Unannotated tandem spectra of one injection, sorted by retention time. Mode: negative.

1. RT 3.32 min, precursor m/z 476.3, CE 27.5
moz: [194.0, 281.0, 282.1]
i: [4, 100, 8]

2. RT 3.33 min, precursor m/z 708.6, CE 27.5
moz: [575.7, 597.9, 664.5, 677.5, 686.4, 687.1, 690.2]
i: [8, 5, 6, 8, 100, 98, 6]

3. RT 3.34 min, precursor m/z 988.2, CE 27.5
moz: [957.2, 958.1, 966.2, 967.1, 969.7]
i: [13, 10, 100, 24, 11]

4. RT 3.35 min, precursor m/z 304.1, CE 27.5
moz: [260.1]
i: [100]

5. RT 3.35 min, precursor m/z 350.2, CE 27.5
moz: [211.1, 245.2, 263.0]
i: [11, 19, 100]

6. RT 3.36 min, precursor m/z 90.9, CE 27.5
moz: [59.0, 71.0, 88.9, 91.0]
i: [3, 7, 4, 100]

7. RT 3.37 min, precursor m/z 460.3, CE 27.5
moz: [281.1, 282.1]
i: [100, 12]

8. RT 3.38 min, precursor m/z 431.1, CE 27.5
moz: [241.1, 243.1, 273.1, 275.2, 290.2, 305.1, 306.2, 317.2, 319.1, 320.1, 349.1, 350.2, 351.2, 352.2]
i: [8, 5, 21, 15, 8, 33, 8, 9, 76, 12, 100, 22, 79, 14]

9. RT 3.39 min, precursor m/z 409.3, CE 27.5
moz: [329.2, 330.2]
i: [100, 23]

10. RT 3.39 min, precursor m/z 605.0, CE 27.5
moz: [412.1, 414.1]
i: [20, 100]

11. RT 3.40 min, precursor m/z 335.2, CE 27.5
moz: [96.9, 184.9, 187.9, 205.1, 259.2, 263.0, 290.2, 291.0, 292.1, 293.1, 307.3, 316.4, 317.2, 319.5]
i: [100, 4, 4, 8, 5, 6, 12, 16, 9, 6, 6, 4, 8, 7]

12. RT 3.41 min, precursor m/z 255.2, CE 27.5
moz: [153.8, 193.2, 194.2, 211.2, 237.1, 238.1]
i: [9, 96, 9, 5, 100, 15]

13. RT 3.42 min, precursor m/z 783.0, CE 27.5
moz: [719.2, 765.3, 766.0, 774.1, 775.0]
i: [8, 18, 5, 100, 9]

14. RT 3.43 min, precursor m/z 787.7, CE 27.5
moz: [728.4, 729.5, 769.6, 770.5, 778.4, 779.1]
i: [9, 5, 21, 8, 100, 83]

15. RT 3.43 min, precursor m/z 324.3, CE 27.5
moz: [205.1, 206.1, 249.0, 262.2, 263.2, 279.3, 280.2, 281.2, 306.0, 307.2]
i: [100, 14, 25, 31, 7, 5, 23, 9, 86, 19]

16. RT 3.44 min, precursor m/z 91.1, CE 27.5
moz: [58.9, 71.0, 88.9, 91.0]
i: [5, 9, 4, 100]

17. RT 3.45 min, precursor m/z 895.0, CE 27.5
moz: [841.3, 850.2, 855.8, 856.5, 862.6, 864.9, 865.5, 871.1, 871.9, 876.9, 877.6, 880.2]
i: [5, 23, 10, 16, 4, 42, 40, 78, 9, 7, 6, 100]

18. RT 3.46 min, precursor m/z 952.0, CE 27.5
moz: [888.5, 907.0, 907.8, 913.2, 919.3, 920.1, 921.9, 922.6, 928.1, 929.0, 933.1, 934.1, 936.9, 937.6]
i: [5, 16, 13, 25, 16, 5, 47, 52, 100, 17, 5, 18, 46, 33]

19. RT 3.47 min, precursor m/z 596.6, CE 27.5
moz: [566.3, 567.0, 570.6, 576.4, 577.1, 580.5, 586.5]
i: [5, 15, 9, 100, 28, 41, 41]

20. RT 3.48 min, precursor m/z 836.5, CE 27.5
moz: [398.3, 428.3, 521.4, 522.3, 689.5, 806.5, 807.5, 818.6, 819.5]
i: [5, 7, 38, 13, 5, 100, 42, 29, 11]

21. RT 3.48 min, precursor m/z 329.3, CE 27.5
moz: [253.1, 254.2, 271.1, 272.2, 285.2, 311.1, 312.2]
i: [5, 4, 100, 15, 7, 38, 7]

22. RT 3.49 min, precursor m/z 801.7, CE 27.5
moz: [724.1, 756.5, 757.4, 783.4, 784.1, 792.4, 793.1]
i: [4, 9, 8, 12, 17, 95, 100]

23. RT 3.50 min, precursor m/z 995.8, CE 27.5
moz: [702.4, 732.3, 937.9, 942.2, 964.8, 965.7, 969.1, 969.9, 971.6, 973.7, 974.7, 977.3, 977.9, 978.6]
i: [5, 9, 8, 7, 42, 10, 23, 8, 5, 21, 5, 59, 100, 86]

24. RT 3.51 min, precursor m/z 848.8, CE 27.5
moz: [783.4, 784.2, 785.0, 809.4, 816.4, 817.4, 818.2, 824.6, 826.4, 827.2, 830.7, 833.8, 834.6, 839.5]
i: [30, 14, 10, 12, 11, 42, 20, 51, 100, 84, 36, 55, 14, 14]

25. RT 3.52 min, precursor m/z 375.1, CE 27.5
moz: [243.1, 331.2]
i: [100, 8]

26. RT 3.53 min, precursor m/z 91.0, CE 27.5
moz: [59.0, 71.0, 89.0, 90.9]
i: [4, 8, 4, 100]

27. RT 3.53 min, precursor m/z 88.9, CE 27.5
moz: [87.9, 88.9]
i: [3, 100]

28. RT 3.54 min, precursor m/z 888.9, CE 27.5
moz: [767.8, 781.2, 845.4, 851.9, 853.5, 857.1, 858.2, 858.9, 865.6, 867.0, 869.5, 871.3, 872.3, 873.4]
i: [14, 17, 23, 30, 36, 72, 100, 16, 25, 91, 44, 25, 18, 14]

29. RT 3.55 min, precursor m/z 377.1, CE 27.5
moz: [297.1, 298.2, 332.1, 333.1]
i: [100, 18, 21, 4]

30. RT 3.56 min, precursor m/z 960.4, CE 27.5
moz: [904.8, 913.8, 919.8, 920.7, 927.9, 928.8, 929.6, 935.3, 935.9, 936.8, 937.8, 941.8, 942.6, 943.6]
i: [20, 11, 50, 38, 19, 100, 48, 15, 18, 20, 17, 72, 100, 22]

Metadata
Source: Rattus norvegicus
Instrument: Thermo Q Exactive Orbitrap
Material: brain tissue
Method: negative mode, reversed phase C18-PFP
This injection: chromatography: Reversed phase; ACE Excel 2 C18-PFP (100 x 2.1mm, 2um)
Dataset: Cocaine administration and withdrawal
Repository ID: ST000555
